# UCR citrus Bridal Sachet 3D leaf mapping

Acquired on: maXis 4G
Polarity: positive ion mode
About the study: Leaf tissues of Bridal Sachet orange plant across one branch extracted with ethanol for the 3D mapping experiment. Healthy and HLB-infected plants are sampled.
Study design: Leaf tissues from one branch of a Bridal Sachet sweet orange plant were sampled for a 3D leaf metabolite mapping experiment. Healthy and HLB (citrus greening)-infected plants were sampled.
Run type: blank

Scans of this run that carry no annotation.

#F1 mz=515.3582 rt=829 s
{89.059, 70}
{121.065, 39}
{133.085, 66}
{165.094, 34}
{209.112, 37}
{233.191, 32}
{254.138, 41}
{274.176, 41}
{277.215, 67}
{359.198, 33}
{403.181, 34}
{403.239, 38}
{411.789, 38}
{425.860, 32}
{428.241, 32}
{453.778, 42}
{471.335, 45}
{479.262, 34}
{505.303, 39}
{509.341, 48}
{512.289, 32}
{515.363, 100}

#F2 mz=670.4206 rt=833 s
{127.037, 2}
{171.063, 2}
{199.093, 2}
{259.114, 2}
{331.170, 2}
{347.162, 2}
{391.192, 2}
{419.224, 3}
{667.465, 2}
{670.421, 100}

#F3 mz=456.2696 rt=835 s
{82.945, 5}
{89.058, 13}
{111.078, 6}
{133.087, 5}
{144.075, 9}
{163.007, 5}
{174.929, 5}
{182.899, 5}
{188.106, 6}
{232.127, 5}
{304.706, 5}
{321.138, 8}
{349.183, 6}
{364.242, 6}
{389.218, 10}
{393.202, 5}
{444.263, 5}
{445.282, 9}
{445.790, 5}
{446.272, 5}
{453.219, 10}
{456.270, 100}

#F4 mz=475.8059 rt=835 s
{89.059, 82}
{113.134, 31}
{121.065, 20}
{133.088, 30}
{144.075, 18}
{165.090, 24}
{177.108, 43}
{232.137, 18}
{233.193, 37}
{271.155, 48}
{304.193, 21}
{326.212, 20}
{363.170, 21}
{408.753, 25}
{411.227, 32}
{411.727, 31}
{451.221, 23}
{459.281, 100}
{464.807, 25}
{467.303, 83}
{467.788, 58}
{473.324, 28}

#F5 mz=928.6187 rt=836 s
{131.072, 6}
{159.138, 6}
{165.092, 4}
{177.113, 5}
{233.194, 13}
{277.213, 19}
{278.219, 7}
{331.194, 4}
{419.227, 5}
{449.283, 4}
{566.316, 4}
{625.383, 7}
{669.418, 8}
{757.466, 76}
{758.469, 26}
{759.471, 6}
{761.466, 5}
{801.494, 5}
{802.497, 6}
{847.529, 4}
{911.607, 6}
{928.620, 100}

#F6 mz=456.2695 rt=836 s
{89.062, 7}
{119.080, 5}
{177.108, 11}
{184.888, 4}
{188.111, 9}
{199.072, 5}
{218.093, 4}
{232.135, 5}
{271.148, 4}
{304.688, 6}
{305.204, 6}
{349.188, 4}
{389.203, 5}
{390.228, 6}
{407.228, 7}
{408.946, 5}
{445.281, 5}
{446.285, 5}
{451.227, 11}
{454.247, 6}
{454.271, 6}
{456.269, 100}

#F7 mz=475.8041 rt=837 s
{113.129, 21}
{121.067, 24}
{133.084, 66}
{165.092, 35}
{177.113, 26}
{210.105, 21}
{254.140, 22}
{265.183, 22}
{272.138, 20}
{277.217, 38}
{281.963, 20}
{326.198, 25}
{408.757, 31}
{411.222, 52}
{411.722, 27}
{459.281, 100}
{464.810, 43}
{467.309, 32}
{467.794, 35}
{473.257, 30}
{474.230, 20}
{475.800, 62}

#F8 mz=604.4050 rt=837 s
{87.046, 16}
{113.135, 8}
{133.090, 9}
{149.099, 8}
{162.996, 11}
{165.088, 11}
{169.020, 8}
{195.968, 10}
{203.138, 11}
{220.953, 9}
{233.194, 28}
{233.967, 14}
{234.196, 12}
{277.226, 11}
{298.969, 9}
{360.997, 10}
{369.087, 9}
{501.289, 10}
{537.337, 44}
{538.340, 9}
{566.830, 9}
{604.400, 100}

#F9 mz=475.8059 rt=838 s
{87.045, 28}
{89.061, 34}
{133.088, 48}
{147.075, 29}
{166.088, 32}
{177.121, 48}
{233.194, 59}
{277.208, 28}
{320.680, 21}
{321.249, 20}
{358.192, 21}
{389.215, 21}
{407.186, 24}
{408.213, 23}
{409.254, 34}
{411.221, 76}
{411.729, 28}
{428.324, 24}
{459.285, 100}
{460.283, 52}
{464.816, 23}
{467.292, 61}

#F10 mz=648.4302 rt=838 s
{89.057, 19}
{121.064, 18}
{133.087, 9}
{161.092, 8}
{184.888, 6}
{194.089, 6}
{209.108, 8}
{221.120, 9}
{233.190, 34}
{254.145, 9}
{277.217, 15}
{295.691, 7}
{359.876, 6}
{359.921, 6}
{413.221, 9}
{427.276, 7}
{478.274, 8}
{535.302, 12}
{581.369, 39}
{582.363, 15}
{583.354, 7}
{648.431, 100}

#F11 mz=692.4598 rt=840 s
{80.051, 8}
{89.063, 23}
{119.090, 8}
{133.087, 16}
{147.081, 10}
{148.079, 11}
{211.130, 8}
{221.150, 8}
{222.151, 12}
{233.183, 8}
{234.193, 11}
{277.214, 22}
{298.962, 8}
{302.805, 9}
{324.831, 8}
{440.330, 10}
{493.311, 8}
{625.395, 100}
{626.400, 34}
{626.461, 9}
{627.400, 13}
{689.388, 13}

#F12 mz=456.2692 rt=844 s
{89.060, 21}
{133.082, 10}
{148.083, 5}
{161.070, 5}
{184.886, 10}
{184.984, 6}
{195.963, 7}
{243.118, 5}
{248.130, 9}
{261.073, 6}
{271.144, 6}
{272.162, 7}
{282.692, 5}
{287.143, 5}
{304.204, 5}
{326.211, 8}
{330.156, 5}
{389.218, 5}
{389.723, 13}
{390.209, 11}
{452.343, 7}
{456.271, 100}
